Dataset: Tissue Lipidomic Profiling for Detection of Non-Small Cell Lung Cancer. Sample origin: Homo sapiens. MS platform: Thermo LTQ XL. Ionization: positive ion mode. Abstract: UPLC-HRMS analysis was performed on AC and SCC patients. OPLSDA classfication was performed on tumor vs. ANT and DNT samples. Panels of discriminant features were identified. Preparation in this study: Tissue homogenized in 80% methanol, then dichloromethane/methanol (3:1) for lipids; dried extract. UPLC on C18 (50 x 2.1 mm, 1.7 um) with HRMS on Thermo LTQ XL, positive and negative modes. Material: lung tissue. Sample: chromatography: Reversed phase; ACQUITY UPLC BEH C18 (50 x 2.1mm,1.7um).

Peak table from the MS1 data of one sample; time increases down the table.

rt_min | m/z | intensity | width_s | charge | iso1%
9.66 | 175.633 | 5.5e5 | 24 | - | -
9.68 | 480.308 | 3.5e6 | 19 | - | -
9.68 | 339.289 | 2.1e6 | 49 | - | -
9.68 | 364.261 | 8.0e5 | 18 | - | -
9.68 | 362.326 | 5.5e5 | 14 | - | -
9.71 | 752.616 | 1.5e6 | 16 | - | -
9.73 | 462.298 | 1.6e6 | 28 | 1 | 35
9.73 | 550.555 | 9.4e5 | 24 | - | -
9.73 | 702.595 | 8.1e5 | 14 | - | -
9.73 | 321.315 | 5.2e5 | 41 | - | -
9.73 | 188.388 | 5.1e5 | 22 | - | -
9.75 | 847.689 | 3.3e6 | 20 | 1 | 54
9.75 | 702.607 | 1.4e6 | 14 | - | -
9.75 | 392.292 | 8.8e5 | 25 | - | -
9.75 | 386.353 | 5.2e5 | 7 | - | -
9.75 | 116.071 | 4.7e5 | 9 | - | -
9.75 | 170.117 | 4.0e5 | 18 | - | -
9.75 | 454.292 | 3.6e5 | 9 | - | -
9.77 | 758.604 | 3.1e6 | 24 | - | -
9.77 | 236.149 | 7.6e5 | 48 | - | -
9.77 | 1080.740 | 6.9e5 | 9 | - | -
9.77 | 666.463 | 4.3e5 | 16 | - | -
9.77 | 415.389 | 3.7e5 | 17 | - | -
9.79 | 799.638 | 4.6e6 | 24 | - | -
9.79 | 102.092 | 4.6e6 | 7 | - | -
9.79 | 733.556 | 4.4e6 | 26 | - | -
9.79 | 297.242 | 8.3e5 | 59 | - | -
9.79 | 291.216 | 6.6e5 | 79 | - | -
9.79 | 735.659 | 6.5e5 | 33 | - | -
9.79 | 229.199 | 4.9e5 | 9 | - | -
9.79 | 338.330 | 4.8e5 | 12 | - | -
9.81 | 369.351 | 1.5e6 | 57 | - | -
9.81 | 554.550 | 1.4e6 | 17 | - | -
9.81 | 481.312 | 8.6e5 | 25 | - | -
9.81 | 849.695 | 6.4e5 | 16 | - | -
9.81 | 340.293 | 5.8e5 | 21 | - | -
9.81 | 215.164 | 5.3e5 | 18 | - | -
9.81 | 610.184 | 4.5e5 | 15 | - | -
9.83 | 759.607 | 1.3e6 | 18 | - | -
9.83 | 797.651 | 9.1e5 | 19 | - | -
9.83 | 261.242 | 8.2e5 | 24 | - | -
9.83 | 723.510 | 6.5e5 | 33 | - | -
9.83 | 360.150 | 5.3e5 | 11 | - | -
9.83 | 784.639 | 4.4e5 | 11 | - | -
9.85 | 860.613 | 1.2e6 | 27 | 1 | 72
9.85 | 819.606 | 6.6e5 | 15 | - | -
9.85 | 391.284 | 6.4e5 | 37 | - | -
9.85 | 721.644 | 5.0e5 | 12 | - | -
9.85 | 576.475 | 4.3e5 | 17 | - | -
9.85 | 712.586 | 4.1e5 | 7 | - | -
9.85 | 263.237 | 4.0e5 | 9 | - | -
9.85 | 701.530 | 3.7e5 | 14 | - | -
9.87 | 103.112 | 4.8e6 | 27 | - | -
9.87 | 365.105 | 3.3e6 | 26 | - | -
9.87 | 665.510 | 1.9e6 | 12 | 1 | 47
9.87 | 774.565 | 1.7e6 | 40 | 1 | 74
9.87 | 561.504 | 1.0e6 | 15 | - | -
9.87 | 555.554 | 7.2e5 | 17 | - | -
9.87 | 279.232 | 5.8e5 | 36 | - | -
9.87 | 904.592 | 5.8e5 | 16 | - | -
9.87 | 822.598 | 5.7e5 | 47 | - | -
9.87 | 748.640 | 5.7e5 | 14 | - | -
9.87 | 162.112 | 5.3e5 | 9 | - | -
9.87 | 807.571 | 4.5e5 | 10 | - | -
9.87 | 740.524 | 4.5e5 | 12 | - | -
9.87 | 894.620 | 4.5e5 | 12 | - | -
9.87 | 327.253 | 4.0e5 | 6 | - | -
9.87 | 378.334 | 3.8e5 | 10 | - | -
9.89 | 576.507 | 1.7e6 | 16 | - | -
9.89 | 678.537 | 1.1e6 | 35 | - | -
9.89 | 340.348 | 9.8e5 | 33 | - | -
9.89 | 821.672 | 8.6e5 | 14 | 1 | 49
9.89 | 443.420 | 7.6e5 | 25 | - | -
9.89 | 836.544 | 6.8e5 | 10 | - | -
9.89 | 799.545 | 5.8e5 | 15 | - | -
9.89 | 777.610 | 5.5e5 | 19 | - | -
9.89 | 244.190 | 4.9e5 | 23 | - | -
9.89 | 162.076 | 4.5e5 | 18 | - | -
9.89 | 546.524 | 4.0e5 | 10 | - | -
9.90 | 388.394 | 8.3e5 | 31 | - | -
9.90 | 343.295 | 5.6e5 | 47 | - | -
9.90 | 370.355 | 5.1e5 | 39 | - | -
9.90 | 227.070 | 4.4e5 | 17 | - | -
9.90 | 402.182 | 4.0e5 | 11 | - | -
9.90 | 1098.672 | 3.8e5 | 8 | - | -
9.94 | 122.081 | 5.2e6 | 32 | - | -
9.94 | 631.469 | 3.0e6 | 15 | 1 | 52
9.94 | 385.350 | 3.0e6 | 44 | - | -
9.94 | 735.606 | 2.5e6 | 19 | - | -
9.94 | 442.400 | 1.7e6 | 28 | - | -
9.94 | 226.180 | 9.6e5 | 61 | - | -
9.94 | 613.550 | 7.2e5 | 32 | - | -
9.94 | 358.368 | 5.8e5 | 48 | - | -
9.94 | 830.590 | 5.5e5 | 9 | - | -
9.94 | 825.559 | 5.0e5 | 9 | - | -
9.94 | 875.671 | 4.6e5 | 10 | - | -
9.94 | 330.336 | 4.4e5 | 7 | - | -
9.94 | 193.159 | 3.7e5 | 10 | - | -
9.96 | 575.503 | 3.5e6 | 19 | - | -
9.96 | 560.501 | 2.8e6 | 18 | - | -
